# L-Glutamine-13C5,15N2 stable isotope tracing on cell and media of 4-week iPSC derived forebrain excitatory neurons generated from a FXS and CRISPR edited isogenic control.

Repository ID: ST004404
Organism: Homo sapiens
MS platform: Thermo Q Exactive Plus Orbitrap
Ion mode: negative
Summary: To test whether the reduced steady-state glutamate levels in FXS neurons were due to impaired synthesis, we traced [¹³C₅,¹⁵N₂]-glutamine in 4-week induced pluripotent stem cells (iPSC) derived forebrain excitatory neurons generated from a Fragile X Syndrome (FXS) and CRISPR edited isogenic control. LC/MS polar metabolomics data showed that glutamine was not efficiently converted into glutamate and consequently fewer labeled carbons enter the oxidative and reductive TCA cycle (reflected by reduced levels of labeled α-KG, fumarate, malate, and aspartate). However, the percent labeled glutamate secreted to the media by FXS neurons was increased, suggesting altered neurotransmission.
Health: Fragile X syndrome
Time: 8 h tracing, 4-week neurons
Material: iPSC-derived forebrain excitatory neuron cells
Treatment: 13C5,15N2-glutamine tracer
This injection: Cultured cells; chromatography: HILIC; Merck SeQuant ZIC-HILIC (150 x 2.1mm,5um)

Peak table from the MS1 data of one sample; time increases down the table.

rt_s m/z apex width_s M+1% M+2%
175 199.081 1.1e5 23 - -
175 91.039 1.0e5 7 - -
175 112.998 9.3e4 6 - -
176 107.038 1.6e5 6 - -
176 172.097 1.0e5 48 - -
176 345.088 1.0e5 22 - -
176 215.009 8.9e4 20 - -
177 225.089 6.1e5 3 14 -
177 230.105 3.5e5 7 - -
177 229.084 2.9e5 10 - -
177 223.074 2.6e5 3 - -
177 251.105 2.5e5 5 - -
177 232.084 2.2e5 13 - -
177 253.085 2.1e5 13 - -
177 267.100 2.0e5 6 - -
177 230.068 2.0e5 7 - -
177 244.084 1.8e5 12 - -
177 192.077 1.8e5 7 - -
177 249.089 1.7e5 10 - -
177 246.099 1.6e5 7 - -
177 168.077 1.5e5 7 - -
177 159.056 1.5e5 13 - -
177 231.100 1.5e5 6 - -
177 148.070 1.5e5 16 - -
177 220.084 1.4e5 12 - -
177 226.084 1.4e5 3 - -
177 160.087 1.4e5 10 - -
177 296.127 1.3e5 10 - -
177 162.959 1.3e5 23 - -
177 242.068 1.3e5 10 - -
177 258.100 1.2e5 16 - -
177 241.121 1.2e5 12 - -
177 259.095 1.2e5 10 - -
177 270.111 1.2e5 20 - -
177 234.100 1.1e5 20 - -
177 271.095 1.1e5 19 - -
177 256.095 1.1e5 9 - -
177 228.053 1.1e5 4 - -
177 245.079 1.0e5 7 - -
177 233.068 1.0e5 3 - -
177 312.122 1.0e5 4 - -
177 257.079 1.0e5 17 - -
177 235.074 1.0e5 9 - -
177 238.074 9.8e4 9 - -
177 265.085 9.8e4 16 - -
177 276.101 9.7e4 9 - -
177 165.066 9.6e4 7 - -
177 254.080 9.6e4 4 - -
177 284.127 9.3e4 7 - -
177 224.057 9.2e4 6 - -
177 273.111 9.1e4 20 - -
177 252.090 8.9e4 4 - -
180 157.086 1.3e5 115 - -
180 172.040 1.0e5 23 - -
180 281.116 1.0e5 17 - -
183 114.018 6.4e5 17 - -
183 94.003 5.5e5 10 - -
183 115.014 2.8e5 9 - -
183 162.902 2.2e5 12 - -
183 124.014 1.4e5 13 - -
183 85.003 1.3e5 13 - -
183 155.045 1.2e5 13 - -
183 160.070 1.2e5 14 - -
183 139.014 1.1e5 6 - -
183 192.088 1.0e5 10 - -
183 353.072 9.1e4 18 - -
185 117.020 5.3e5 9 - -
185 76.003 5.1e5 14 - -
185 177.041 2.2e5 14 - -
185 109.003 2.2e5 9 - -
185 97.003 2.2e5 10 - -
185 242.105 2.1e5 7 - -
185 226.073 1.9e5 10 - -
185 203.057 1.9e5 10 - -
185 119.035 1.8e5 17 - -
185 187.073 1.8e5 16 - -
185 218.068 1.7e5 14 - -
185 186.041 1.7e5 17 - -
185 153.030 1.5e5 14 - -
185 123.030 1.5e5 12 - -
185 207.088 1.5e5 12 - -
185 108.032 1.5e5 14 - -
185 158.054 1.4e5 14 - -
185 164.899 1.4e5 12 - -
185 126.030 1.4e5 16 - -
185 189.041 1.3e5 14 - -
185 72.992 1.3e5 7 - -
185 93.027 1.2e5 12 - -
185 170.072 1.2e5 14 - -
185 212.057 1.2e5 16 - -
185 189.089 1.2e5 11 - -
185 164.057 1.2e5 14 - -
185 121.003 1.2e5 14 - -
185 179.093 1.1e5 16 - -
185 174.041 1.1e5 12 - -
185 182.056 1.1e5 9 - -
185 168.041 1.1e5 12 - -
185 96.019 1.1e5 7 - -
185 127.014 1.0e5 14 - -
185 174.030 9.8e4 13 - -
185 206.068 9.7e4 10 - -
185 83.032 9.7e4 14 - -
185 171.030 9.7e4 12 - -
185 123.038 9.5e4 6 - -
185 186.067 9.5e4 12 - -
185 139.061 9.5e4 7 - -
185 175.025 8.9e4 10 - -
185 190.081 8.7e4 16 - -
186 867.213 6.6e5 13 43 21
186 76.987 6.4e5 9 - -
186 228.089 3.8e5 10 - -
186 84.019 2.7e5 7 - -
186 241.084 2.2e5 9 - -
186 223.073 1.8e5 10 - -
186 106.036 1.6e5 7 - -
186 146.046 1.6e5 16 - -
186 178.073 1.5e5 12 - -
186 132.029 1.4e5 9 - -
186 230.068 1.3e5 10 - -
186 212.075 1.3e5 51 - -
186 176.065 1.2e5 12 - -
186 254.105 1.1e5 19 - -
186 85.039 9.0e4 20 - -
186 649.176 1.7e5 13 32 11
188 176.020 6.1e5 14 - -
188 375.031 4.4e5 18 22 3
188 729.089 3.3e5 11 39 -
189 117.020 3.5e5 7 - -
189 143.070 1.5e5 95 - -
189 171.102 1.5e5 151 - -
189 415.024 9.6e4 21 24 -
190 121.028 5.1e5 40 - -
190 144.045 2.1e5 17 - -
190 176.522 1.3e5 13 - -
192 126.935 6.2e5 17 - -
192 128.932 4.5e5 19 - -
192 135.011 3.7e5 17 - -
193 84.942 8.8e4 14 - -
195 82.945 1.4e5 16 - -
196 122.043 1.5e5 19 - -
196 286.089 1.3e5 10 7 -
198 275.068 9.3e4 17 - -
198 593.173 2.7e5 13 - -
199 229.039 1.3e5 10 - -
202 99.008 1.2e5 27 - -
202 139.075 1.1e5 13 - -
203 292.061 1.6e5 20 12 3
203 305.078 1.0e5 16 - -
205 80.010 1.0e5 74 - -
206 121.051 7.4e5 10 - -
206 117.055 1.0e5 39 - -
206 184.069 9.0e4 14 - -
206 140.034 8.8e4 36 - -
209 114.001 9.5e4 13 - -
211 116.927 2.3e5 71 - -
211 221.154 1.2e5 107 - -
212 157.991 1.4e5 15 - -
212 206.046 9.5e4 62 - -
216 228.932 1.1e5 51 - -
218 248.998 6.1e5 12 10 -
218 100.021 1.6e5 22 - -
219 144.056 8.1e5 13 8 29
219 138.066 7.2e5 12 - -
219 198.078 6.9e5 13 - -
219 137.035 6.5e5 17 - -
219 173.082 6.3e5 13 - -
219 114.018 5.7e5 7 - -
219 190.073 4.4e5 10 - -
219 76.987 4.1e5 6 - -
219 225.089 4.0e5 9 - -
219 76.003 3.8e5 7 - -
219 138.030 3.6e5 12 - -
219 200.094 3.5e5 13 - -
219 228.089 3.3e5 7 - -
219 158.071 3.2e5 10 - -
219 156.056 3.2e5 13 - -
219 135.067 3.0e5 12 - -
219 164.082 3.0e5 13 - -
219 159.030 2.9e5 10 - -
219 179.057 2.6e5 10 - -
219 158.035 2.4e5 13 - -
219 178.061 2.4e5 17 - -
219 115.014 2.4e5 6 - -
219 205.073 2.3e5 10 - -
219 176.046 2.2e5 12 - -
219 230.105 2.1e5 9 - -
219 94.040 2.0e5 7 - -
219 135.019 1.9e5 12 - -
219 218.104 1.8e5 23 - -
219 73.016 1.6e5 12 - -
219 223.074 1.5e5 7 - -
219 227.104 1.5e5 7 - -
219 232.084 1.4e5 7 - -
219 230.068 1.4e5 7 - -
219 220.084 1.3e5 6 - -
219 108.032 1.2e5 12 - -
219 153.066 1.1e5 12 - -
219 124.059 1.0e5 12 - -
219 264.101 9.4e4 11 - -
219 199.098 9.4e4 13 - -
219 227.068 9.3e4 9 - -
219 246.100 9.3e4 7 - -
219 222.078 9.1e4 9 - -
219 249.089 9.0e4 7 - -
221 93.008 7.9e5 9 - -
221 86.023 7.4e5 14 - -
221 189.078 7.1e5 14 7 -
221 177.077 6.9e5 12 - -
221 108.019 6.8e5 7 - -
221 172.062 6.7e5 12 - -
221 149.046 6.4e5 9 - -
221 187.062 6.2e5 10 - -
221 173.046 5.9e5 9 - -
221 146.035 5.5e5 12 - -
221 213.089 5.4e5 10 - -
221 160.051 5.2e5 17 - -
221 111.019 5.0e5 12 - -
221 158.046 4.7e5 10 - -
221 134.071 4.7e5 12 - -
221 116.024 4.7e5 12 - -
221 119.024 4.7e5 10 - -
221 202.073 4.5e5 10 - -
221 184.062 4.4e5 10 - -
221 161.082 4.3e5 10 - -
221 94.003 4.3e5 6 - -
221 216.089 4.2e5 10 - -
221 185.083 4.0e5 14 - -
221 201.078 3.9e5 10 - -
221 117.020 3.9e5 7 - -
221 210.078 3.8e5 10 - -
221 120.019 3.7e5 10 - -
221 164.046 3.6e5 13 - -
221 150.030 3.6e5 12 - -
221 214.073 3.5e5 12 - -
221 123.019 3.4e5 10 - -
221 135.030 3.4e5 9 - -
221 152.046 3.4e5 12 - -
221 110.024 3.3e5 19 - -
221 212.094 3.2e5 17 - -
221 100.998 3.1e5 6 - -
221 174.078 3.1e5 12 - -
221 160.062 3.0e5 9 - -
221 162.078 2.9e5 10 - -
221 200.057 2.9e5 10 - -
221 174.066 2.8e5 12 - -
221 98.035 2.8e5 7 - -
221 191.057 2.8e5 12 - -
221 203.093 2.7e5 13 - -
221 147.030 2.7e5 9 - -
221 191.093 2.7e5 12 - -
221 166.061 2.6e5 13 - -
221 188.057 2.6e5 10 - -
221 140.045 2.6e5 6 - -
221 132.019 2.6e5 10 - -
221 196.062 2.5e5 12 - -
221 155.035 2.5e5 10 - -
221 104.024 2.3e5 7 - -
221 143.035 2.3e5 9 - -
221 137.046 2.2e5 7 - -
221 151.061 2.1e5 10 - -
221 211.073 2.0e5 12 - -
221 169.051 2.0e5 10 - -
221 142.040 2.0e5 17 - -
221 188.093 2.0e5 12 - -
221 97.003 1.9e5 7 - -
221 199.073 1.8e5 10 - -
221 162.030 1.8e5 14 - -
221 185.046 1.8e5 10 - -
221 176.057 1.8e5 12 - -
221 199.062 1.8e5 17 - -
221 229.084 1.8e5 7 - -
221 182.046 1.7e5 10 - -
221 177.041 1.7e5 10 - -
221 79.029 1.7e5 7 - -
221 172.051 1.7e5 17 - -
221 93.045 1.6e5 13 - -
221 100.003 1.6e5 9 - -
221 117.045 1.6e5 17 - -
221 144.019 1.5e5 9 - -
221 201.089 1.4e5 10 - -
221 109.003 1.4e5 4 - -
221 84.019 1.3e5 6 - -
221 170.046 1.3e5 10 - -
221 144.066 1.2e5 62 - -
221 190.062 1.2e5 12 - -
221 189.041 1.2e5 12 - -
221 215.093 1.2e5 13 - -
221 212.057 1.2e5 13 - -
221 257.116 1.1e5 7 - -
221 146.046 1.1e5 9 - -
221 72.992 1.1e5 7 - -
221 187.073 1.1e5 10 - -
221 207.088 1.1e5 10 - -
221 123.066 1.1e5 13 - -
221 217.073 1.0e5 17 - -
221 126.030 1.0e5 9 - -
221 119.035 1.0e5 12 - -
221 219.088 1.0e5 10 - -
221 180.041 1.0e5 9 - -
221 215.009 1.0e5 77 - -
221 181.072 9.6e4 6 - -
221 174.041 9.5e4 10 - -
221 215.068 9.2e4 9 - -
221 168.041 9.2e4 9 - -
221 141.020 9.1e4 6 - -
221 214.109 9.1e4 12 - -
221 237.089 2.2e5 9 5 -
221 239.105 2.0e5 13 5 5
221 243.100 1.9e5 7 - -
221 241.084 1.7e5 7 4 -
221 255.100 1.7e5 7 4 -
221 226.073 1.5e5 9 - -
221 242.105 1.5e5 12 - -
221 240.089 1.4e5 7 - -
221 251.105 1.2e5 11 10 -
221 252.100 1.2e5 9 - -
222 115.029 1.4e5 16 - -
222 217.084 9.9e4 10 - -
222 119.048 9.7e4 10 - -
222 197.058 9.1e4 10 - -
222 122.966 8.8e4 56 - -
224 242.067 1.6e5 20 - -
224 224.094 1.4e5 9 - -
224 197.083 1.2e5 13 - -
224 266.116 1.0e5 9 - -
224 244.084 9.5e4 7 - -
227 76.987 2.0e5 4 - -
227 117.020 1.7e5 6 - -
227 115.014 1.3e5 4 - -
227 133.065 1.1e5 105 - -
228 138.055 5.5e5 16 9 -
228 136.039 1.2e5 25 - -
229 265.033 2.3e5 19 9 -
231 154.086 9.1e4 77 - -
232 136.990 3.9e5 16 - -
234 155.035 1.4e5 4 - -
234 147.030 1.3e5 4 - -
234 200.057 1.3e5 6 - -
234 211.073 1.2e5 4 - -
234 213.078 9.9e4 6 - -
234 115.029 9.6e4 4 - -
234 199.073 9.0e4 6 - -
234 172.051 8.9e4 4 - -
235 212.075 1.2e5 43 - -
237 136.051 3.5e5 6 - -
238 179.034 1.5e5 14 - -
238 218.067 1.4e5 27 - -
240 121.028 3.5e5 46 - -
240 154.946 1.7e5 55 - -
241 169.097 2.1e5 147 - -
242 172.957 5.1e5 56 - -
242 162.959 2.1e5 56 - -
242 194.905 1.3e5 64 - -
247 100.984 1.3e5 114 - -
247 289.102 3.2e5 25 - -
248 202.073 4.0e5 14 - -
248 225.089 3.1e5 13 - -
248 214.073 3.0e5 13 - -
248 183.067 2.7e5 14 - -
248 158.035 1.7e5 13 - -
248 103.039 1.2e5 33 - -
248 203.057 1.1e5 12 - -
249 277.018 3.9e5 10 14 2
250 144.056 6.7e5 13 - -
250 198.078 6.0e5 13 - -
250 172.062 5.9e5 13 - -
250 173.046 4.8e5 13 - -
250 146.035 4.7e5 13 - -
250 119.024 4.3e5 13 - -
250 213.089 4.3e5 13 - -
250 160.051 4.3e5 13 - -
250 116.024 4.1e5 13 - -
250 89.013 3.9e5 10 - -
250 133.040 3.8e5 13 - -
250 184.062 3.8e5 13 - -
250 210.078 3.7e5 14 - -
250 158.046 3.7e5 12 - -
250 201.078 3.2e5 13 - -
250 216.089 3.2e5 13 - -
250 190.073 3.1e5 13 - -
250 212.094 3.0e5 13 - -
250 185.083 3.0e5 14 - -
250 228.089 2.9e5 4 3 -
250 156.056 2.9e5 13 - -
250 135.067 2.6e5 13 - -
250 188.057 2.6e5 13 - -
250 196.062 2.5e5 14 - -
250 147.030 2.4e5 13 - -
250 158.071 2.4e5 12 - -
250 174.067 2.4e5 12 - -
250 200.057 2.3e5 13 - -
250 155.035 2.3e5 12 - -
250 142.040 2.3e5 13 - -
250 169.051 2.1e5 13 - -
250 243.100 2.0e5 4 - -
250 211.073 2.0e5 12 - -
250 178.061 1.9e5 13 - -
250 148.062 1.8e5 12 - -
250 226.073 1.7e5 12 - -
250 239.105 1.7e5 10 - -
